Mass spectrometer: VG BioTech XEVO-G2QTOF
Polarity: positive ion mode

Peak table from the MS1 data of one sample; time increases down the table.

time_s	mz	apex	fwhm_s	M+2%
4	163.940	4.1e2	2	-
5	142.956	2.8e2	1	-
6	182.985	6.5e2	1	-
6	139.963	3.0e2	2	-
6	128.952	6.8e2	1	-
6	143.957	3.0e2	1	-
6	159.967	4.4e2	3	-
7	182.984	5.2e2	1	-
7	118.941	2.9e2	2	-
7	159.970	3.0e2	0	-
7	97.968	2.9e2	2	-
7	184.986	3.0e2	1	-
8	182.987	4.9e2	1	-
8	117.935	3.4e2	2	-
8	118.943	4.0e2	1	-
9	163.940	3.9e2	5	-
9	159.969	6.3e2	1	-
10	145.929	3.1e2	4	-
11	163.940	3.6e2	2	-
11	107.952	3.3e2	1	-
11	143.959	4.2e2	7	-
11	97.969	2.8e2	0	-
11	182.986	6.1e2	3	-
12	159.964	3.1e2	1	-
12	186.952	5.8e2	1	-
12	184.987	3.6e2	0	-
12	139.963	3.0e2	2	-
13	97.968	3.4e2	1	-
13	184.986	3.0e2	1	-
13	142.962	3.4e2	1	-
13	182.983	4.3e2	1	-
13	158.002	4.6e2	2	-
14	182.987	5.1e2	1	-
14	113.963	4.8e2	2	-
14	184.982	2.9e2	2	-
16	118.942	5.6e2	1	-
16	159.967	5.7e2	1	-
16	158.001	4.2e2	1	-
16	163.940	4.3e2	3	-
16	113.964	5.7e2	2	-
17	158.002	4.3e2	2	-
17	117.935	3.1e2	1	-
17	130.011	2.9e2	1	-
17	143.957	2.8e2	1	-
18	156.966	2.8e2	2	-
18	96.963	2.7e2	1	-
18	158.005	2.9e2	1	-
19	128.948	5.9e2	1	-
19	163.938	3.1e2	2	-
19	163.943	3.9e2	0	-
20	182.986	6.0e2	5	-
20	145.930	3.7e2	1	-
21	139.964	2.8e2	1	-
21	142.961	3.0e2	1	-
22	107.950	3.0e2	2	-
22	158.003	5.0e2	4	-
22	143.959	4.6e2	3	-
23	163.940	5.3e2	2	-
23	159.969	3.1e2	2	-
23	130.008	2.9e2	1	-
23	97.969	2.8e2	1	-
24	159.963	4.4e2	2	-
24	117.935	3.3e2	2	-
25	163.938	4.0e2	1	-
25	159.965	3.0e2	1	-
26	182.985	5.4e2	3	-
26	107.951	2.9e2	1	-
26	163.940	4.2e2	4	-
26	139.964	3.1e2	2	-
26	184.984	2.7e2	1	-
27	113.963	5.0e2	14	-
27	158.000	3.3e2	1	-
27	159.967	3.1e2	1	-
28	163.944	3.6e2	1	-
28	118.943	3.0e2	3	-
29	171.993	2.7e2	1	-
29	143.961	3.0e2	1	-
29	139.965	3.2e2	0	-
30	159.967	4.3e2	2	-
30	145.930	3.5e2	1	-
30	158.003	5.1e2	3	-
31	182.985	5.4e2	5	-
31	143.958	3.9e2	5	-
31	107.949	2.8e2	1	-
34	158.001	3.1e2	3	-
34	184.986	2.7e2	4	-
35	182.985	5.1e2	10	-
35	113.964	4.6e2	2	-
35	163.940	5.0e2	8	-
35	117.935	3.0e2	2	-
36	145.930	2.8e2	1	-
36	118.942	2.9e2	3	-
36	163.937	2.9e2	1	-
36	143.959	4.0e2	2	-
37	130.007	3.0e2	1	-
38	142.959	2.9e2	1	-
38	143.959	3.2e2	2	-
40	158.003	4.4e2	5	-
41	113.960	5.7e2	1	-
41	163.941	3.9e2	3	-
41	159.966	4.2e2	2	-
42	128.948	4.5e2	1	-
43	203.918	2.9e2	1	-
43	385.882	2.8e2	1	-
43	232.922	4.0e2	1	-
43	415.871	2.8e2	1	-
43	88.994	3.5e2	1	-
43	231.916	3.2e2	2	-
43	157.018	3.4e2	1	-
43	158.012	4.6e2	4	-
43	413.867	3.8e2	1	-
43	413.927	3.0e2	1	-
43	100.022	3.0e2	1	-
43	414.917	2.8e2	1	-
43	288.957	5.6e2	1	-
43	354.929	4.0e2	1	-
43	113.009	3.9e2	4	-
43	337.968	3.6e2	1	-
43	240.945	2.7e2	1	-
44	157.015	5.1e2	3	-
44	356.937	4.0e2	1	-
44	94.547	2.8e2	1	-
44	584.894	5.6e2	1	-
44	298.944	4.7e2	2	-
44	297.946	3.5e2	1	-
44	267.014	3.2e2	1	-
44	527.905	3.2e2	1	-
44	423.957	2.9e2	1	-
44	244.002	4.3e2	1	-
44	243.999	5.2e2	1	-
44	452.889	4.2e2	1	-
44	100.024	3.4e2	3	-
44	454.902	2.8e2	1	-
44	385.875	2.7e2	1	-
44	525.903	7.2e2	1	-
44	115.988	7.2e2	4	-
44	315.955	3.1e2	1	-
44	271.946	5.9e2	3	-
44	204.967	5.5e2	2	-
44	452.911	3.6e2	1	-
44	160.994	3.6e2	2	-
44	497.914	6.0e2	2	-
44	613.888	4.0e2	1	-
44	141.955	3.1e2	1	-
44	452.899	6.6e2	2	-
44	583.900	5.9e2	1	75
44	413.865	4.8e2	2	-
44	611.893	4.7e2	2	-
44	272.943	3.7e2	3	-
44	415.872	3.6e2	2	-
44	644.876	3.4e2	1	-
44	614.887	3.2e2	3	-
44	753.864	2.9e2	1	-
45	610.885	7.2e2	2	-
45	470.914	4.7e2	3	-
45	613.897	4.7e2	1	-
45	185.958	4.0e2	2	-
45	297.941	4.0e2	1	-
45	263.935	3.4e2	1	-
45	146.167	2.8e2	1	-
45	643.884	7.4e2	2	-
45	356.931	5.7e2	1	-
45	298.942	5.4e2	1	-
45	453.904	3.6e2	2	-
45	123.041	2.9e2	3	-
45	243.001	7.0e2	2	-
45	583.887	5.1e2	1	-
45	451.908	5.1e2	1	-
45	243.996	5.1e2	3	-
45	468.916	4.5e2	1	-
45	127.024	3.2e2	1	-
45	87.994	7.1e2	3	-
45	228.965	5.1e2	1	-
45	356.925	4.6e2	1	-
45	297.948	4.4e2	1	-
45	754.857	3.9e2	1	-
45	263.933	3.9e2	2	-
45	74.032	2.8e2	1	-
45	314.952	6.2e2	3	-
45	185.963	5.4e2	1	-
45	527.900	4.9e2	1	-
45	287.959	4.5e2	2	-
45	228.969	4.2e2	3	-
45	610.902	3.8e2	2	-
45	754.869	3.0e2	1	-
45	525.912	6.9e2	1	-
45	386.928	6.9e2	3	-
45	582.897	6.9e2	2	-
45	240.953	5.5e2	2	-
45	66.018	5.2e2	3	-
45	107.000	4.5e2	4	-
45	499.908	4.5e2	1	-
45	356.937	3.7e2	2	-
45	149.953	3.6e2	1	-
45	528.903	3.1e2	1	-
45	585.913	2.7e2	1	-
45	219.983	6.0e2	3	-
45	868.846	4.9e2	1	-
45	355.934	3.8e2	1	-
45	499.916	3.8e2	1	-
45	414.924	3.0e2	1	-
45	227.986	5.8e2	3	-
45	106.003	4.7e2	1	-
45	95.043	3.2e2	1	-
45	94.546	2.8e2	2	-
45	88.990	7.1e2	3	-
45	385.875	2.9e2	1	-
46	527.906	4.4e2	1	-
46	133.997	4.9e2	1	-
46	140.962	3.4e2	2	-
46	414.871	2.7e2	2	-
46	158.007	2.9e2	1	-
46	354.940	2.9e2	1	-
46	413.929	4.2e2	1	-
46	451.898	3.9e2	1	-
46	255.939	3.0e2	2	-
46	354.933	4.9e2	1	-
46	287.961	4.2e2	1	-
46	227.984	4.0e2	1	-
46	107.004	3.9e2	1	-
46	412.910	3.4e2	1	-
46	497.905	2.8e2	1	-
46	524.902	5.3e2	1	-
46	298.947	3.0e2	1	-
47	146.164	6.8e2	1	-
47	217.982	4.0e2	1	-
47	434.849	7.0e2	0	-
47	519.807	4.2e2	1	-
47	329.066	4.1e2	1	-
47	324.862	5.6e2	1	-
47	237.903	3.9e2	1	-
47	604.773	3.5e2	1	-
47	602.774	4.4e2	1	-
47	490.798	4.2e2	2	-
47	826.624	3.2e2	1	-
47	740.669	6.6e2	1	-
47	238.904	4.6e2	1	-
47	994.543	3.2e2	1	-
48	740.683	4.9e2	1	-
48	908.595	4.7e2	1	-
48	910.582	4.4e2	1	-
48	824.642	4.4e2	1	-
48	207.891	4.1e2	0	-
48	742.674	3.7e2	1	-
48	293.852	3.4e2	0	-
48	1062.512	2.9e2	1	-
48	210.884	4.1e2	0	-
48	978.536	2.8e2	1	-
48	1104.488	2.7e2	1	44
48	796.607	5.7e2	0	-
48	964.517	4.1e2	1	-
48	1341.373	3.1e2	0	-
48	548.727	2.9e2	1	-
48	1175.470	3.5e2	1	-
48	1021.527	3.3e2	1	-
48	1426.356	2.8e2	1	-
49	1272.416	3.0e2	1	-
49	1467.275	2.9e2	1	-
49	1216.401	6.6e2	1	-
49	1088.506	3.5e2	1	-
49	923.559	2.8e2	1	-
49	1466.289	2.8e2	1	-
49	1356.360	2.8e2	1	-
49	1214.429	6.6e2	1	-
49	1134.474	4.5e2	1	-
49	1089.979	3.9e2	2	-
49	545.731	6.2e2	1	-
49	1341.357	5.2e2	2	-
49	1470.310	4.9e2	2	-
49	628.710	4.9e2	1	-
49	376.799	4.4e2	1	-
49	1049.482	4.1e2	2	-
49	1427.328	3.8e2	1	-
49	1047.995	3.4e2	2	-
49	1173.938	2.9e2	1	-
49	210.883	7.2e2	1	-
49	1342.367	7.1e2	2	-
49	963.516	6.2e2	1	-
49	1172.440	4.8e2	1	-
49	1300.881	3.2e2	2	-
49	1299.386	7.5e2	2	-
49	1385.351	6.5e2	1	-
49	879.589	5.7e2	1	-
49	1383.350	5.4e2	1	-
49	1425.317	4.5e2	1	-
49	1466.310	3.2e2	1	-
49	1383.850	2.9e2	1	-
49	879.575	7.4e2	1	-
49	1214.415	7.1e2	1	-
49	714.660	4.6e2	2	-
49	1090.981	3.9e2	1	-
49	1257.916	3.4e2	1	-
49	630.681	3.3e2	1	-
49	1215.937	3.2e2	1	-
49	1260.386	5.7e2	1	-
49	882.588	4.4e2	2	-
49	1341.869	2.8e2	1	82
49	837.601	2.8e2	1	-
49	1298.385	6.0e2	2	-
49	1091.468	5.8e2	2	-
49	1175.421	5.5e2	1	-
49	1046.530	5.4e2	1	-
49	1004.513	5.3e2	1	-
49	1216.925	3.5e2	1	-
49	964.060	3.2e2	1	-
49	1006.017	3.2e2	2	-
49	1174.934	3.0e2	1	-
49	1496.959	2.9e2	2	-
49	1383.832	2.8e2	1	-
50	1007.521	6.6e2	2	-
50	920.563	6.0e2	2	-
50	1341.383	4.1e2	1	-
50	1049.000	4.0e2	2	-
50	1256.391	2.7e2	1	-
50	1132.489	6.4e2	1	-
50	1343.363	5.8e2	2	-
50	1258.431	4.9e2	1	-
50	1298.410	4.3e2	1	-
50	881.573	3.2e2	1	-
50	1427.318	3.1e2	1	-
50	1175.439	6.1e2	2	-
50	1088.472	4.6e2	2	-
50	714.641	3.9e2	1	-
50	1259.388	3.9e2	1	-
50	1259.415	3.8e2	1	-
50	1214.447	3.4e2	1	-
50	1428.340	3.2e2	1	-
50	798.612	4.6e2	1	-
50	1132.963	3.3e2	1	-
50	628.679	7.0e2	1	-
50	1050.476	4.1e2	1	-
50	966.550	4.1e2	1	-
50	1426.355	3.2e2	1	-
50	210.881	4.4e2	1	-
50	601.761	4.4e2	1	-
50	265.919	7.3e2	1	-
50	583.756	5.7e2	1	-
50	603.763	4.8e2	1	-
50	151.951	4.8e2	1	-
50	235.913	4.2e2	1	-
50	667.712	3.2e2	0	-
50	415.836	2.9e2	1	-
50	351.883	3.7e2	1	-
51	642.808	7.1e2	1	-
51	601.780	6.8e2	1	-
51	499.801	4.8e2	1	-
51	474.871	4.0e2	1	-
51	558.835	3.9e2	1	-
51	376.901	3.5e2	1	-
51	501.806	3.1e2	1	-
51	390.907	7.2e2	1	-
51	306.951	6.7e2	1	-
51	249.928	4.9e2	1	-
51	418.015	4.2e2	1	-
51	249.913	4.0e2	1	-
51	390.922	3.5e2	1	-
51	501.820	2.9e2	1	-
51	267.919	2.8e2	1	-
51	380.058	6.6e2	1	-
51	211.085	4.6e2	1	-
51	280.819	4.3e2	0	-
51	374.904	4.2e2	1	-
51	207.206	3.6e2	1	-
51	112.896	5.0e2	1	-
51	345.894	4.0e2	0	-
51	195.977	3.5e2	1	-
51	263.925	3.7e2	1	-
51	112.894	3.3e2	1	-
51	222.029	6.6e2	1	-
51	140.071	6.3e2	2	-
51	225.968	2.8e2	1	-
51	125.061	7.2e2	1	-
51	410.989	4.7e2	1	-
51	399.147	4.0e2	2	-
51	383.079	4.0e2	2	-
51	382.084	4.0e2	1	-
51	116.033	7.3e2	1	-
51	124.075	4.3e2	1	-
51	214.843	4.1e2	1	-
51	88.039	3.9e2	1	-
51	397.858	3.7e2	1	-
51	133.062	3.7e2	1	-
52	373.031	5.1e2	2	-
52	120.065	6.6e2	2	-
52	309.060	4.0e2	1	-
52	81.034	3.4e2	1	-
52	472.883	6.2e2	1	-
52	310.828	6.2e2	1	-
52	335.074	4.2e2	2	-
52	150.066	3.1e2	1	-
52	472.875	5.2e2	1	-
52	176.890	4.5e2	1	-
52	348.774	3.8e2	1	-
52	221.025	5.0e2	1	-
52	98.061	2.9e2	2	-
53	85.031	4.0e2	1	-
53	490.179	3.5e2	2	-
53	161.103	5.5e2	1	-
53	243.025	4.5e2	1	-
53	223.972	4.1e2	1	-
